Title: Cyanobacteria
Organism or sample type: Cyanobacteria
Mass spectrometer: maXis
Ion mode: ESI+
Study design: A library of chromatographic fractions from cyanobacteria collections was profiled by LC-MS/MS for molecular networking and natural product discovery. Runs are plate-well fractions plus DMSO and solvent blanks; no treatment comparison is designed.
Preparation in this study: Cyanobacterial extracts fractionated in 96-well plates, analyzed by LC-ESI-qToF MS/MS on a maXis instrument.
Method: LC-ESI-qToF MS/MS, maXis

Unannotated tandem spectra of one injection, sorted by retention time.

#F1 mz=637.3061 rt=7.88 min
[mass: 226.9530 | height: 207 / mass: 244.9821 | height: 106 / mass: 268.9574 | height: 108 / mass: 329.2023 | height: 93 / mass: 349.2173 | height: 87 / mass: 362.8710 | height: 91 / mass: 362.9203 | height: 89 / mass: 377.2774 | height: 87 / mass: 378.2057 | height: 101 / mass: 439.1450 | height: 85 / mass: 458.2538 | height: 93 / mass: 463.8048 | height: 101 / mass: 491.2401 | height: 130 / mass: 500.2131 | height: 93 / mass: 519.2524 | height: 85 / mass: 532.2368 | height: 89 / mass: 544.2468 | height: 97 / mass: 545.2384 | height: 101 / mass: 546.2706 | height: 128 / mass: 560.6044 | height: 97 / mass: 577.2748 | height: 203 / mass: 605.2767 | height: 134 / mass: 607.2798 | height: 130 / mass: 620.3005 | height: 87 / mass: 633.4515 | height: 132 / mass: 634.4548 | height: 329 / mass: 635.4479 | height: 128 / mass: 637.3022 | height: 999]

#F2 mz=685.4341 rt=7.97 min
[mass: 146.0224 | height: 53 / mass: 155.0711 | height: 58 / mass: 156.0740 | height: 56 / mass: 157.1250 | height: 56 / mass: 171.0621 | height: 48 / mass: 193.0973 | height: 49 / mass: 200.0985 | height: 55 / mass: 288.9276 | height: 53 / mass: 347.1931 | height: 56 / mass: 353.2677 | height: 74 / mass: 395.1264 | height: 59 / mass: 397.2537 | height: 50 / mass: 466.7967 | height: 50 / mass: 480.2129 | height: 55 / mass: 483.8265 | height: 56 / mass: 486.8693 | height: 48 / mass: 558.3444 | height: 51 / mass: 605.2742 | height: 46 / mass: 622.0263 | height: 75 / mass: 626.3073 | height: 63 / mass: 633.5802 | height: 99 / mass: 643.8106 | height: 48 / mass: 650.3413 | height: 46 / mass: 669.3175 | height: 50 / mass: 670.4044 | height: 49 / mass: 682.3815 | height: 50 / mass: 683.4282 | height: 80 / mass: 685.4299 | height: 999]

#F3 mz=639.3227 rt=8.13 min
[mass: 226.9569 | height: 99 / mass: 227.9565 | height: 94 / mass: 257.1376 | height: 84 / mass: 284.8858 | height: 92 / mass: 344.2291 | height: 106 / mass: 370.0639 | height: 89 / mass: 403.2141 | height: 85 / mass: 453.2359 | height: 71 / mass: 469.1992 | height: 85 / mass: 479.2314 | height: 115 / mass: 480.2543 | height: 78 / mass: 501.9860 | height: 80 / mass: 505.2224 | height: 103 / mass: 516.8403 | height: 91 / mass: 537.2952 | height: 91 / mass: 551.2617 | height: 71 / mass: 552.2717 | height: 150 / mass: 553.3052 | height: 80 / mass: 560.3591 | height: 84 / mass: 565.2761 | height: 119 / mass: 567.2680 | height: 80 / mass: 574.5961 | height: 82 / mass: 579.2936 | height: 202 / mass: 580.2939 | height: 160 / mass: 595.2493 | height: 71 / mass: 630.7681 | height: 89 / mass: 637.4310 | height: 120 / mass: 639.3165 | height: 999]

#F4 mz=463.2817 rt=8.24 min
[mass: 199.0809 | height: 999 / mass: 232.9417 | height: 642 / mass: 257.9395 | height: 945 / mass: 262.9242 | height: 624 / mass: 288.9144 | height: 624 / mass: 324.6576 | height: 624 / mass: 327.9146 | height: 642 / mass: 416.4982 | height: 714 / mass: 425.1699 | height: 624 / mass: 429.2505 | height: 820 / mass: 446.3312 | height: 660 / mass: 461.3139 | height: 642]

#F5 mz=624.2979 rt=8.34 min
[mass: 248.9410 | height: 276 / mass: 289.1098 | height: 241 / mass: 294.9356 | height: 300 / mass: 308.1295 | height: 276 / mass: 335.2340 | height: 259 / mass: 356.1683 | height: 253 / mass: 364.7074 | height: 259 / mass: 374.2981 | height: 241 / mass: 424.8952 | height: 476 / mass: 444.2133 | height: 253 / mass: 465.3094 | height: 247 / mass: 476.2646 | height: 341 / mass: 477.2194 | height: 423 / mass: 486.2100 | height: 382 / mass: 491.2080 | height: 259 / mass: 504.2449 | height: 370 / mass: 515.2389 | height: 441 / mass: 516.2358 | height: 259 / mass: 518.2475 | height: 388 / mass: 521.2543 | height: 264 / mass: 522.2532 | height: 341 / mass: 524.2270 | height: 270 / mass: 531.2430 | height: 652 / mass: 533.2459 | height: 352 / mass: 551.2596 | height: 517 / mass: 559.2285 | height: 405 / mass: 622.4274 | height: 276 / mass: 624.2899 | height: 999]

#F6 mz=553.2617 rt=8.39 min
[mass: 121.1032 | height: 78 / mass: 156.0765 | height: 75 / mass: 204.2584 | height: 57 / mass: 235.8788 | height: 78 / mass: 263.1240 | height: 67 / mass: 268.1354 | height: 80 / mass: 277.2088 | height: 61 / mass: 280.2024 | height: 64 / mass: 298.2196 | height: 70 / mass: 329.2527 | height: 62 / mass: 347.2822 | height: 78 / mass: 357.1877 | height: 73 / mass: 364.1193 | height: 61 / mass: 392.6973 | height: 88 / mass: 418.8773 | height: 81 / mass: 421.1982 | height: 84 / mass: 432.1909 | height: 72 / mass: 462.7808 | height: 72 / mass: 474.9114 | height: 91 / mass: 486.8739 | height: 80 / mass: 511.3127 | height: 61 / mass: 517.3745 | height: 70 / mass: 518.8694 | height: 64 / mass: 551.3177 | height: 75 / mass: 551.3575 | height: 231 / mass: 551.4258 | height: 89 / mass: 551.6447 | height: 59 / mass: 553.2543 | height: 999]

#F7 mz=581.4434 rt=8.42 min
[mass: 158.9638 | height: 43 / mass: 164.9152 | height: 29 / mass: 211.1272 | height: 26 / mass: 213.1446 | height: 36 / mass: 263.1204 | height: 27 / mass: 292.9193 | height: 26 / mass: 293.2123 | height: 76 / mass: 311.2134 | height: 28 / mass: 312.2206 | height: 29 / mass: 338.1374 | height: 27 / mass: 359.2438 | height: 29 / mass: 362.9083 | height: 24 / mass: 414.2906 | height: 26 / mass: 443.8995 | height: 24 / mass: 478.1474 | height: 25 / mass: 505.4068 | height: 26 / mass: 508.2878 | height: 33 / mass: 513.3211 | height: 28 / mass: 514.3587 | height: 26 / mass: 515.6595 | height: 33 / mass: 547.7383 | height: 28 / mass: 548.3300 | height: 26 / mass: 548.9547 | height: 24 / mass: 561.2680 | height: 36 / mass: 563.4268 | height: 30 / mass: 573.1507 | height: 28 / mass: 579.2753 | height: 31 / mass: 581.4371 | height: 999]

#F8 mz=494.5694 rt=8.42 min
[mass: 194.9434 | height: 58 / mass: 217.0588 | height: 74 / mass: 220.9347 | height: 61 / mass: 221.9060 | height: 72 / mass: 221.9386 | height: 75 / mass: 269.0744 | height: 58 / mass: 270.3160 | height: 60 / mass: 279.2234 | height: 58 / mass: 282.9705 | height: 80 / mass: 288.9206 | height: 93 / mass: 289.9329 | height: 61 / mass: 358.3051 | height: 58 / mass: 362.9197 | height: 63 / mass: 386.1655 | height: 72 / mass: 400.8990 | height: 66 / mass: 410.1541 | height: 63 / mass: 426.8695 | height: 64 / mass: 430.2727 | height: 64 / mass: 458.0486 | height: 55 / mass: 477.2556 | height: 58 / mass: 491.3149 | height: 69 / mass: 492.3029 | height: 41 / mass: 494.5624 | height: 999]

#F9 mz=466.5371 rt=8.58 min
[mass: 123.1090 | height: 66 / mass: 139.1080 | height: 54 / mass: 146.9162 | height: 83 / mass: 161.1193 | height: 54 / mass: 214.2507 | height: 71 / mass: 226.9523 | height: 69 / mass: 239.8755 | height: 59 / mass: 252.9203 | height: 55 / mass: 259.8320 | height: 74 / mass: 283.1737 | height: 48 / mass: 283.9462 | height: 55 / mass: 338.1491 | height: 60 / mass: 365.1381 | height: 75 / mass: 383.3088 | height: 68 / mass: 406.1853 | height: 88 / mass: 430.2819 | height: 78 / mass: 435.3539 | height: 60 / mass: 455.1450 | height: 72 / mass: 463.2770 | height: 55 / mass: 464.2826 | height: 85 / mass: 464.3119 | height: 54 / mass: 466.5343 | height: 999]

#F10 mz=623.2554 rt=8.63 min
[mass: 226.9519 | height: 56 / mass: 334.9874 | height: 50 / mass: 339.2408 | height: 50 / mass: 339.2885 | height: 62 / mass: 464.2271 | height: 51 / mass: 472.0842 | height: 62 / mass: 478.2271 | height: 51 / mass: 486.8715 | height: 51 / mass: 487.8578 | height: 50 / mass: 491.2041 | height: 120 / mass: 492.2496 | height: 60 / mass: 498.7058 | height: 59 / mass: 501.2291 | height: 132 / mass: 502.2328 | height: 52 / mass: 503.2028 | height: 67 / mass: 504.2233 | height: 59 / mass: 515.3718 | height: 52 / mass: 518.2311 | height: 58 / mass: 519.2363 | height: 110 / mass: 525.2820 | height: 56 / mass: 536.2404 | height: 218 / mass: 537.2430 | height: 119 / mass: 594.7091 | height: 51 / mass: 602.1310 | height: 52 / mass: 605.2377 | height: 73 / mass: 621.3417 | height: 51 / mass: 621.4403 | height: 50 / mass: 623.2501 | height: 999]

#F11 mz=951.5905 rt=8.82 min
[mass: 158.9643 | height: 79 / mass: 163.1465 | height: 68 / mass: 208.9469 | height: 81 / mass: 233.1176 | height: 99 / mass: 246.0454 | height: 68 / mass: 297.1757 | height: 66 / mass: 301.2129 | height: 132 / mass: 321.6591 | height: 84 / mass: 414.9842 | height: 77 / mass: 437.1826 | height: 66 / mass: 449.0173 | height: 75 / mass: 476.1917 | height: 79 / mass: 477.2780 | height: 73 / mass: 536.0366 | height: 73 / mass: 545.7659 | height: 68 / mass: 551.1118 | height: 95 / mass: 555.4045 | height: 81 / mass: 566.8841 | height: 92 / mass: 663.4967 | height: 71 / mass: 670.9096 | height: 79 / mass: 676.8872 | height: 103 / mass: 678.9133 | height: 79 / mass: 727.7922 | height: 66 / mass: 816.0676 | height: 66 / mass: 822.5283 | height: 75 / mass: 856.3912 | height: 71 / mass: 948.5860 | height: 103 / mass: 951.5822 | height: 999]

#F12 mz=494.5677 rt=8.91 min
[mass: 214.9730 | height: 72 / mass: 226.9492 | height: 165 / mass: 242.2861 | height: 56 / mass: 257.2583 | height: 49 / mass: 266.8816 | height: 48 / mass: 270.3129 | height: 51 / mass: 273.7990 | height: 46 / mass: 288.1427 | height: 61 / mass: 288.7680 | height: 49 / mass: 288.9240 | height: 87 / mass: 291.2319 | height: 61 / mass: 366.0959 | height: 67 / mass: 377.2184 | height: 54 / mass: 424.8771 | height: 43 / mass: 437.2357 | height: 64 / mass: 444.3431 | height: 59 / mass: 452.8664 | height: 46 / mass: 453.3578 | height: 46 / mass: 457.6819 | height: 44 / mass: 463.2679 | height: 57 / mass: 492.5398 | height: 49 / mass: 492.7950 | height: 64 / mass: 494.5631 | height: 999]
